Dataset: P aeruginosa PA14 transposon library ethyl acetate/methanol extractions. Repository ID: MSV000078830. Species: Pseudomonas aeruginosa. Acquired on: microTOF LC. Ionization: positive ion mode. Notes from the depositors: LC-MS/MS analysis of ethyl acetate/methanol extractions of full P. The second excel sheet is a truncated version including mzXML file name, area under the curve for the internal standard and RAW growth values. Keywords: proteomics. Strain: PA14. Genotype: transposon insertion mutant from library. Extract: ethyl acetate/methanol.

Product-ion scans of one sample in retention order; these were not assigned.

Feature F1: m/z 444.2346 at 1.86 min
230.1159:100 244.1268:61 213.1171:20 332.1301:14 173.1228:13 147.0770:12 186.1663:11 231.0954:10 275.1467:10 232.0939:10 160.0688:10 227.0909:9 188.1108:9 248.1421:9

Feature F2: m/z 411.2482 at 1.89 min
213.1208:100 244.1276:30 116.0703:23 171.1452:12 151.9957:10 70.0672:10 215.1300:8 217.0603:7 107.0469:7 253.1571:7 212.1394:7 214.1495:7 98.0576:6 215.1955:6

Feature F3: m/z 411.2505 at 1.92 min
213.1228:100 171.1479:14 116.0713:13 214.1230:13 199.1419:5 244.1240:3 197.1244:2

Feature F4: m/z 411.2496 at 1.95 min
213.1234:100 214.1227:21 171.1505:17 116.0697:10 70.0672:10 72.0819:5 244.1272:4 215.1345:4 139.0881:3 156.0142:3 199.1220:3 228.1198:3 130.0537:2 126.0507:2

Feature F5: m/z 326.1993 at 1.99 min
213.1214:100 116.0701:15 183.1512:15 214.1241:13 229.1535:11 86.0968:8 70.0652:8 72.0818:7 117.0779:6 185.1632:5 211.1427:5 87.0973:5 184.1454:4 215.1257:4

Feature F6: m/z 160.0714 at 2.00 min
117.0572:100 105.0517:47 131.0807:47 132.0733:44 77.0379:42 142.0657:41 158.0590:41 89.0353:39 115.0522:34 118.0662:33 140.0596:31

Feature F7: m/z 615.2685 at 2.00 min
247.1114:100 351.1557:22 129.0960:20 213.0878:19 369.1789:18 209.0917:16 239.1481:13 248.1119:12 240.1033:12 337.1673:11 187.1067:10 243.1371:10 283.1658:10 331.1549:10

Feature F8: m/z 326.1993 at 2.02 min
213.1216:100 86.0962:35 70.0656:32 229.1499:22 181.0978:18 116.0714:17 185.1590:16 190.0239:15 146.0323:14 183.1492:13 215.1278:13 209.0944:11 306.0833:10 147.0238:8

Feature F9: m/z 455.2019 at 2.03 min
215.1374:100 216.1416:41 167.0795:24 70.0630:14 257.0366:10 279.0836:10 357.2142:10 86.0951:10 184.1197:10 197.1210:10 191.0863:9 273.1417:9 433.3272:9 244.1643:9

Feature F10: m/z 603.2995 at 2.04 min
244.1286:100 197.1281:40 169.1347:21 360.1882:11 407.1854:11 261.1233:9 245.1230:8 227.0979:8 457.2379:7 148.0768:6 233.1293:6 246.1266:5 203.1035:5 504.2492:5

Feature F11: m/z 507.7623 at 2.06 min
217.1170:100 314.1693:38 266.1223:36 345.1665:25 474.2077:25 363.1805:22 110.0719:17 346.1505:16 191.0840:14 155.0899:13 237.1170:12 181.0962:11 70.0654:10 302.1583:10

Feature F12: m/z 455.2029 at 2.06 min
215.1377:100 86.0949:13 213.0877:13 169.1289:11 216.1375:10 211.1453:9 338.0104:8 244.1518:8 167.0792:7 235.1235:7 245.1353:7 185.1617:7 241.0803:7 289.0632:7

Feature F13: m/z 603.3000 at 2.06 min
244.1279:100 197.1284:20 169.1310:13 147.0762:12 233.1276:10 245.1257:10 407.1985:8 504.2410:7 227.0989:6 603.2994:5 261.1257:5 360.1896:5 505.2401:3 136.0793:3

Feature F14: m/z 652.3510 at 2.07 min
314.1709:100 217.1174:28 339.2019:23 322.1763:21 208.1073:19 315.1752:17 321.1871:16 634.3484:15 218.1225:11 226.1180:10 276.1671:9 209.0934:8 294.1743:8 340.2088:7

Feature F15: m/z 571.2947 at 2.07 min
230.1105:100 428.1948:15 215.1389:14 229.1460:12 213.0851:11 231.1172:11 169.1287:10 243.1366:9 345.6588:9 349.1201:9 305.9378:8 226.1120:8 187.0717:7 286.1338:7

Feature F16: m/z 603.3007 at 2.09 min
244.1270:100 197.1263:22 169.1298:12 245.1287:10 407.1899:10 261.1198:8 147.0738:7 233.1297:6 603.3063:5 504.2472:4 342.1747:4 136.0744:4 505.2482:4 360.1901:3

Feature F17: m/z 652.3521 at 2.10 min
314.1708:100 322.1730:25 217.1148:24 339.2011:18 315.1766:17 209.0929:15 634.3492:14 208.1070:13 427.2404:9 419.2257:8 181.0992:8 635.3550:8 276.1690:7 340.1979:7

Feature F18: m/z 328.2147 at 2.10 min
229.1527:100 183.1490:41 86.0940:25 70.0650:23 215.1422:23 213.1207:20 208.1056:19 230.1519:12 322.1626:10 116.0710:10 251.1327:10 167.1531:9 185.1568:8 180.1101:8

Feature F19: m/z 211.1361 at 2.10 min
168.0666:100 197.0708:76 183.0863:41 154.0678:25 179.0568:24 169.0676:20 196.0616:20 184.0932:17 155.1567:14 198.0729:11 137.0656:8 194.0844:8 155.9184:7 70.0596:7

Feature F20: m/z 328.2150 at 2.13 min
229.1531:100 183.1511:24 215.1396:16 70.0684:14 230.1555:8 86.0950:7 180.1110:6 181.0961:5 208.0985:5 190.0337:5 191.1421:5 192.0212:5 211.1359:5 322.1782:5

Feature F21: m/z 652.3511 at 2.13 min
314.1709:100 217.1174:44 315.1757:27 322.1760:22 209.0951:18 339.1986:16 276.1680:11 635.3461:11 294.1849:11 321.1900:11 212.1027:10 207.0975:10 226.1152:8 227.1005:8

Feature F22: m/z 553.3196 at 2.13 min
244.1281:100 211.1427:22 147.0769:17 212.1017:17 245.1295:13 230.1194:11 183.1463:9 213.0894:8 197.1261:7 201.1161:7 343.1959:7 227.1052:6 184.1180:5 310.2032:5

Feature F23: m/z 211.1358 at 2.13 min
197.0695:100 168.0670:60 183.0901:41 196.0618:26 179.0577:18 198.0745:18 183.1504:10 153.0605:10 184.0934:10 156.1655:9 95.0703:8 144.0632:8 154.0733:7 182.0985:7

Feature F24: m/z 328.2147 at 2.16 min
215.1389:100 229.1557:40 70.0646:20 86.0930:10 183.1428:10 216.1399:10 169.1331:8 208.1062:7 167.1534:7 190.0336:6 185.1588:5 177.0192:5 285.1644:5 68.0998:5

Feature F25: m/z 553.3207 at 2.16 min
244.1281:100 211.1424:24 245.1322:10 183.1475:10 147.0742:9 229.1553:5 310.2131:4 327.1652:4 86.0950:4 169.1272:4 227.1006:3 130.0486:3 70.0648:3 246.1342:2

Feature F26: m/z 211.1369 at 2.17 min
197.0702:100 168.0682:61 183.0903:38 196.0615:22 179.0611:15 155.0682:10 194.0759:8 209.0964:8 72.0908:7 84.9611:7 180.0683:7 99.0639:7 184.1024:7 114.0903:6

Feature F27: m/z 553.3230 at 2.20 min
244.1298:100 211.1430:19 147.0750:13 183.1479:10 245.1318:8 227.1025:6 310.2136:3 197.1278:3 70.0657:3 169.1335:3 343.1944:2 212.1424:2 130.0492:2

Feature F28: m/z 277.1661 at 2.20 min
183.1486:100 211.1433:97 70.0683:41 169.1344:38 137.0757:34 147.0746:33 227.1069:27 212.1465:25 244.1356:22 184.1437:20 98.0579:19 264.2088:17 86.0941:16 130.0485:16

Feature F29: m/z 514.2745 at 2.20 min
284.1227:100 415.2168:99 155.0796:54 169.1320:39 197.1284:32 187.0706:31 243.1330:30 302.1380:29 416.2167:16 383.1833:16 244.1305:15 126.0509:15 318.1612:14 285.1288:13

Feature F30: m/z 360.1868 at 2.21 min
229.1535:100 247.1161:21 217.1342:16 324.1404:11 116.0665:10 181.0952:9 230.1535:9 115.0182:9 183.1436:9 275.0941:9 187.1157:9 158.0913:8 197.1350:8 263.1484:8

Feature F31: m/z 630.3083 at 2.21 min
244.1264:100 227.1075:13 245.1328:13 147.0749:12 240.1325:11 391.1990:11 229.1514:8 456.2731:7 485.2577:6 359.2083:6 284.1108:6 426.9816:6 201.0914:5 361.8068:5

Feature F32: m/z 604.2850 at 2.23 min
261.1226:100 233.1280:91 227.1028:88 326.1706:66 197.1283:56 169.1336:52 489.2345:45 360.1897:44 136.0740:32 116.0677:22 461.2418:21 245.1130:20 244.1268:19 490.2358:18

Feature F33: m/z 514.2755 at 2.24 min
415.2172:100 284.1251:80 169.1305:38 197.1271:31 355.2030:27 397.2030:27 383.1944:24 318.1705:22 187.0699:21 243.1398:20 302.1342:20 155.0804:19 300.1576:19 285.1268:19

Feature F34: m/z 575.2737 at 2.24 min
428.2125:100 217.1311:59 245.1302:58 331.1611:56 120.0788:38 226.1158:32 198.1211:25 195.1077:25 429.2141:22 244.1316:20 234.1085:19 201.1322:17 84.0494:13 442.2255:13

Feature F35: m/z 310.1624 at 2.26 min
244.1656:100 120.0816:52 226.1506:40 217.1322:37 147.1112:36 70.0665:32 84.0811:25 130.0882:21 104.0522:20 300.1777:19 227.1387:14 245.1573:12 209.1246:9 71.0611:9

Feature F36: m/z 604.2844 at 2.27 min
326.1720:100 261.1244:92 169.1319:71 489.2339:66 227.1018:63 233.1266:56 197.1289:47 360.1924:43 136.0753:41 441.2364:35 490.2460:20 262.1263:18 461.2345:17 245.1210:17

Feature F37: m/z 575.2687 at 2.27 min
428.2128:100 217.1292:75 331.1609:65 323.1760:28 245.1283:26 120.0796:24 226.1169:22 314.1375:19 183.1525:18 216.0930:15 234.1143:15 229.1109:14 332.1667:14 70.0653:13

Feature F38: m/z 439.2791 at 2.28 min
211.1444:100 183.1460:77 229.1548:63 326.2089:42 70.0655:36 116.0713:33 86.0940:32 213.1261:28 200.1433:26 437.2413:15 184.1113:14 255.1233:13 199.0361:13 129.0964:12

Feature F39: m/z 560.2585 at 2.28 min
245.1129:100 169.0954:20 246.1149:15 141.1052:12 316.1630:9 392.1872:8 120.0830:6 203.1033:6 217.1315:6 298.1502:5 489.2248:4 360.1830:4 247.1214:4 263.1404:4

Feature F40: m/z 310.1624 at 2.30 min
244.1652:100 147.1113:71 217.1353:38 245.1676:32 70.0655:30 226.1581:25 120.0816:19 104.0549:18 130.0856:16 84.0759:16 300.1694:16 209.1248:14 153.1066:12 129.1011:11

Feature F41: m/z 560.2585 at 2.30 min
245.1142:100 169.0974:33 141.1021:20 246.1161:11 392.1818:8 217.1313:7 316.1659:6 120.0815:5 317.1667:4 489.2314:4 148.0608:3 299.1525:3 298.1532:3 374.1694:2

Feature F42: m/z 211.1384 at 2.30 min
197.0693:100 168.0676:30 211.1365:27 154.0716:23 184.0922:17 183.0945:16 179.0591:12 166.1199:12 196.0622:12 183.1527:12 70.0653:11 169.0680:10 198.0676:9 137.0716:8

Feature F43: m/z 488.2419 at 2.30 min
341.1824:100 244.1282:83 245.1231:57 217.1301:47 120.0768:31 147.0765:28 218.1312:21 342.1725:18 233.1314:16 116.0736:12 227.0972:12 376.1645:12 263.1188:11 324.1526:11

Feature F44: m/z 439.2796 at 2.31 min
326.2063:100 229.1564:87 211.1425:85 183.1489:84 213.1188:33 230.1565:32 70.0653:24 437.2433:21 116.0715:21 214.1227:16 98.0642:15 127.0838:13 199.0812:12 356.4203:11

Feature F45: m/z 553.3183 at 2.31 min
244.1299:100 229.1545:43 212.1125:25 183.1488:24 211.1409:18 230.1250:17 70.0653:16 264.1266:16 147.0736:14 227.1048:12 245.1217:10 440.2479:10 239.1422:9 326.2067:9

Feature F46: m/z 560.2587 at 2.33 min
245.1133:100 169.0984:29 141.1020:20 246.1149:11 392.1818:7 316.1660:6 70.0646:5 247.1171:5 217.1288:5 120.0765:5 218.1400:4 298.1486:4 393.1852:4 229.1486:4

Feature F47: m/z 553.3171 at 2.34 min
229.1527:100 230.1160:75 244.1285:73 212.1039:70 440.2537:62 211.1425:49 167.0795:44 183.1497:36 343.1960:32 245.1227:31 184.1057:25 340.6530:24 213.0858:24 325.1825:23

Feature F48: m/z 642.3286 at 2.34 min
226.1175:100 472.2416:72 355.1620:45 312.1541:45 473.2513:27 330.1624:19 357.1653:19 185.1618:19 213.1558:17 244.1323:17 303.0576:16 227.1116:14 379.1168:13 266.1315:13

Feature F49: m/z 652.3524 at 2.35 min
314.1689:100 217.1215:55 233.1264:25 322.1731:24 244.1293:21 251.1436:15 315.1733:15 345.1619:14 229.1455:14 213.1654:13 171.0730:12 226.1158:10 346.1693:10 449.1665:10

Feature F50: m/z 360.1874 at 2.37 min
229.1555:100 70.0660:20 104.0546:17 263.1365:15 116.0732:14 214.1127:13 181.0919:13 230.1550:12 212.0872:11 260.1367:10 202.0867:10 121.0772:9 120.0842:9 315.1375:9

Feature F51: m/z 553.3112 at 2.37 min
229.1542:100 230.1148:36 244.1287:36 167.0783:27 212.1063:26 183.1470:19 245.1302:14 440.2472:14 211.1456:11 195.0753:10 213.1183:9 326.1918:9 70.0684:9 184.1069:9

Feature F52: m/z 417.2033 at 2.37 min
155.0814:100 127.0872:66 116.0721:17 120.0805:13 217.1265:12 244.1635:10 274.1588:9 70.0705:8 263.1373:8 233.0952:6 302.1481:6 229.1287:6 188.0712:6 128.1188:6

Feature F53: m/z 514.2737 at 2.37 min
229.1543:100 230.1527:12 159.0742:11 187.0710:9 183.1468:6 70.0651:5 415.2137:4 241.1098:3 259.9675:3 442.0750:3 188.0726:3 502.5962:3 169.0129:3 267.1136:3

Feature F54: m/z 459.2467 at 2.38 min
360.1916:100 263.1349:95 169.1308:61 229.1545:41 361.2006:31 264.1407:22 315.1375:18 243.1272:17 242.1530:17 70.0657:16 226.1152:16 157.0948:16 197.1312:15 340.1750:14

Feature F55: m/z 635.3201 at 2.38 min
314.1695:100 229.1522:41 217.1209:34 315.1712:28 296.1570:17 245.1309:11 211.1477:11 196.0647:10 521.1993:10 213.1133:9 632.3295:9 244.1179:9 142.1266:8 300.1349:8

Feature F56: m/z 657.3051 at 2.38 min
595.3245:100 227.0997:82 556.2676:71 344.1810:69 316.1596:41 314.1691:40 169.0941:39 448.8959:39 557.2766:37 312.2361:32 471.6912:30 629.2670:30 370.2331:29 475.7839:29

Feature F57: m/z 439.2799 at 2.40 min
229.1547:100 211.1419:97 326.2070:81 183.1495:77 98.0593:16 212.1490:16 327.2061:15 70.0669:14 116.0657:12 184.1467:9 213.1243:8 296.2308:8 217.1170:8 230.1506:8

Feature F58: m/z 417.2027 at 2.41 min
155.0805:100 127.0851:66 302.1395:15 70.0651:13 284.1320:11 257.1181:10 217.1282:9 120.0833:9 202.1109:8 227.1597:8 255.1492:8 218.1137:8 229.1577:8 234.1180:7

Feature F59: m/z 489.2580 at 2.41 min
233.1282:100 211.1434:79 261.1255:68 183.1476:66 279.1348:51 136.0746:49 263.1332:24 116.0690:22 376.1882:20 70.0666:18 374.2055:16 184.1488:14 262.1232:12 86.0950:9

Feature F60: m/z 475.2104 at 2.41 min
229.1535:100 171.0748:24 70.0641:19 183.1525:16 219.0777:14 213.0902:9 230.1593:9 317.9498:8 288.1538:8 200.0890:8 120.0763:7 228.1006:7 167.0868:7 169.0542:7

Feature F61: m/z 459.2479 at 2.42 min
263.1400:100 360.1913:78 169.1314:52 229.1518:20 264.1463:20 361.1926:16 195.1133:14 198.1283:11 226.1122:10 126.0533:10 170.1398:10 308.0936:10 357.2163:10 201.1227:9

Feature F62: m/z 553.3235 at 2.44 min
229.1533:100 212.1014:31 325.1868:22 440.2500:17 309.1459:15 230.1546:14 211.1428:12 184.1071:9 183.1476:9 267.1357:8 343.1953:8 195.0753:7 167.0817:7 308.1588:5

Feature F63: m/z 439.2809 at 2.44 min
229.1528:100 326.2058:59 211.1411:57 183.1479:51 70.0659:10 184.1482:10 195.1069:9 230.1543:9 327.2157:8 213.1214:6 324.2232:5 116.0736:5 98.0576:5 126.0630:4

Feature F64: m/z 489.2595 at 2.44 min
233.1257:100 211.1415:82 261.1212:69 183.1454:62 279.1339:59 263.1392:48 245.1235:42 136.0735:34 376.1858:33 70.0649:32 116.0690:29 229.1556:19 226.1212:15 217.1290:14

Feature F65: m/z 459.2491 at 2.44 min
263.1376:100 360.1860:84 169.1295:56 264.1414:13 197.1286:11 361.1928:11 98.0584:8 126.0558:8 166.0854:6 198.1307:6 195.1072:6 183.1516:5 244.1314:4 275.1424:4

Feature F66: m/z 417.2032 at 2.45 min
155.0795:100 127.0851:43 263.1404:34 120.0830:29 70.0649:17 137.0730:14 219.1077:12 395.2060:12 214.1587:12 226.0676:11 138.0524:11 170.0664:10 275.1565:10 219.9433:10

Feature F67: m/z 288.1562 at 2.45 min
110.0703:100 223.1535:43 178.1332:37 251.1521:19 116.0716:16 150.1311:12 169.0704:12 224.1584:12 86.0980:11 188.0579:11 95.0576:10 285.1637:10 252.1141:9 130.0607:8

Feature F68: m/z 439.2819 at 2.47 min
229.1545:100 326.2059:57 211.1417:34 183.1476:31 70.0673:9 230.1546:9 327.2101:8 86.0964:7 126.0530:6 212.1467:4 184.1488:4 195.1107:3 213.1278:2 116.0696:2

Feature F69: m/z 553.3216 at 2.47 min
229.1538:100 212.1023:43 211.1456:23 440.2441:21 309.1428:21 325.1844:20 326.1830:17 343.1974:15 70.0651:12 213.1050:12 244.1274:9 327.2010:9 183.1450:9 267.1325:8

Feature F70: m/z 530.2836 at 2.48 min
229.1529:100 127.0854:29 217.1336:23 155.0788:22 383.2251:13 284.1375:12 234.0887:10 120.0794:8 401.1749:8 371.2391:8 230.1489:8 252.1400:7 139.0730:7 277.0953:7

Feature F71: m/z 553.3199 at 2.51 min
229.1533:100 325.1872:42 326.2025:19 212.1020:16 309.1415:15 343.1959:14 440.2516:14 244.1281:13 267.1336:11 327.2052:11 344.1960:11 183.1559:10 200.1345:10 230.1550:10

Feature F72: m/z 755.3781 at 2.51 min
229.1544:100 212.1032:61 440.2484:60 441.2543:21 184.1069:12 213.1048:10 230.1585:9 309.1500:8 203.0680:7 423.2199:7 325.1902:6 343.1939:5 510.2208:5 413.2056:5

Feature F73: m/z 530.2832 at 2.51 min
229.1552:100 155.0822:24 127.0846:15 230.1561:13 270.1432:8 217.1310:8 384.2393:8 231.1309:7 268.1128:7 218.1313:7 373.2076:6 383.2243:6 440.1477:6 286.1758:6

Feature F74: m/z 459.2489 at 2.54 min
263.1379:100 360.1909:74 169.1337:56 197.1286:33 361.1969:17 98.0631:10 264.1406:9 70.0661:7 72.0801:5 141.1405:5 318.2250:5 126.0559:5 202.1141:4 180.0771:4

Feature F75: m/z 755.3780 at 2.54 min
440.2487:100 229.1565:97 212.1006:76 441.2471:32 230.1573:26 213.1030:20 184.1120:18 316.1509:16 86.0938:15 167.0807:15 527.2453:14 423.2232:14 413.2066:11 195.0738:11

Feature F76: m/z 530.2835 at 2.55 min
229.1545:100 155.0817:27 127.0856:21 230.1593:10 245.1221:10 274.1540:9 383.2332:8 217.1281:8 302.1645:6 443.2287:6 70.0665:4 439.1986:4 378.1578:4 467.1067:4

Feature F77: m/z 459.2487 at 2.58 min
263.1373:100 360.1895:73 197.1288:22 361.1891:20 169.1333:19 364.2154:19 264.1378:18 229.1510:10 126.0507:9 166.0853:7 245.1346:7 167.1173:6 251.1459:6 217.1357:5

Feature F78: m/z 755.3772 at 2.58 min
212.1010:100 229.1552:66 440.2612:32 184.1071:15 167.0820:13 230.1527:11 309.1567:10 413.2138:10 267.1278:10 213.1062:9 226.1216:9 343.2059:8 245.1030:7 527.2408:7

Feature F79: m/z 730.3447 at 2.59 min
244.1649:100 217.1314:24 226.1540:21 340.1348:19 245.1613:16 488.2846:14 147.1100:12 459.1983:7 167.0823:5 391.2362:5 218.1358:4 489.3011:4 130.0853:4 487.1992:4

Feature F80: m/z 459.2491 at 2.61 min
263.1354:100 360.1912:64 169.1315:25 197.1273:20 361.1969:18 264.1430:10 70.0649:7 86.0948:5 195.1115:4 227.1096:4 98.0580:4 251.1326:4 187.1049:3 211.0916:3

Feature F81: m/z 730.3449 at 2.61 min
244.1642:100 217.1348:23 245.1642:18 340.1336:17 147.1115:15 488.2819:14 312.1315:8 226.1509:7 391.2321:7 459.2017:6 129.1011:6 227.1398:6 218.1309:6 70.0596:6

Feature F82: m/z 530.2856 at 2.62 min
229.1534:100 155.0805:24 127.0850:21 286.1744:16 383.2278:13 245.1268:12 217.1274:10 230.1564:9 284.1374:9 302.1434:8 120.0779:7 384.2275:6 70.0647:5 156.0818:4

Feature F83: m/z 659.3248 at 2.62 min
344.1792:100 169.0949:30 227.1004:26 316.1618:23 491.2364:15 199.1122:13 345.1864:13 413.2219:11 298.1603:10 217.1330:9 229.1192:9 247.1399:8 141.1012:7 270.1530:6

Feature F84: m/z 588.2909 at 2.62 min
344.1777:100 227.1016:62 217.1331:52 199.1059:31 229.1215:18 228.1118:16 235.1510:15 218.1375:13 246.1362:13 378.1638:12 245.1234:11 87.0972:10 249.0963:9 481.2205:9

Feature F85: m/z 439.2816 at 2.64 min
211.1438:100 183.1484:76 229.1518:42 326.2075:18 86.0964:13 184.1506:12 212.1445:12 98.0569:10 70.0649:8 116.0716:7 327.2060:5 126.0585:5 120.0852:4 255.1617:4

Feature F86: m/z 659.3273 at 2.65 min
344.1826:100 227.1028:36 169.0963:31 141.1008:24 199.1070:23 345.1823:17 229.1174:14 316.1635:12 217.1323:11 491.2481:8 326.1687:8 245.1214:8 247.1247:7 120.0804:6

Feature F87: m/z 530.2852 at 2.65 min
229.1533:100 155.0798:31 127.0853:18 230.1573:13 286.1736:13 383.2301:11 120.0785:11 245.1264:8 70.0649:8 217.1369:7 284.1372:7 302.1530:5 226.1216:4 240.1701:3

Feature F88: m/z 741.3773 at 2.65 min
230.1136:100 512.2848:73 365.2236:55 155.0773:50 484.2867:48 513.2928:45 337.2249:43 245.1253:42 252.1305:41 217.1335:39 183.1466:36 485.2974:30 240.1640:25 302.1496:23

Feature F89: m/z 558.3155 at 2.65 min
360.1905:100 263.1378:91 264.1416:16 361.1925:12 195.1083:12 171.1520:10 229.1595:5 169.1009:5 265.1395:4 166.0768:4 327.2058:4 70.0636:4 172.1592:4 227.0935:4

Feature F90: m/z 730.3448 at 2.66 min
244.1608:100 391.2352:26 302.1251:17 226.1540:16 340.1299:16 217.1317:15 167.0871:14 635.2482:11 273.1302:10 278.0825:10 401.1646:10 258.0996:10 120.0830:10 113.0846:9

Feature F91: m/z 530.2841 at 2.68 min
229.1531:100 155.0801:19 230.1571:14 127.0871:12 286.1699:11 383.2268:9 284.1428:6 302.1432:5 183.1465:5 274.1518:4 245.1310:4 217.1294:4 86.0963:4 70.0662:3
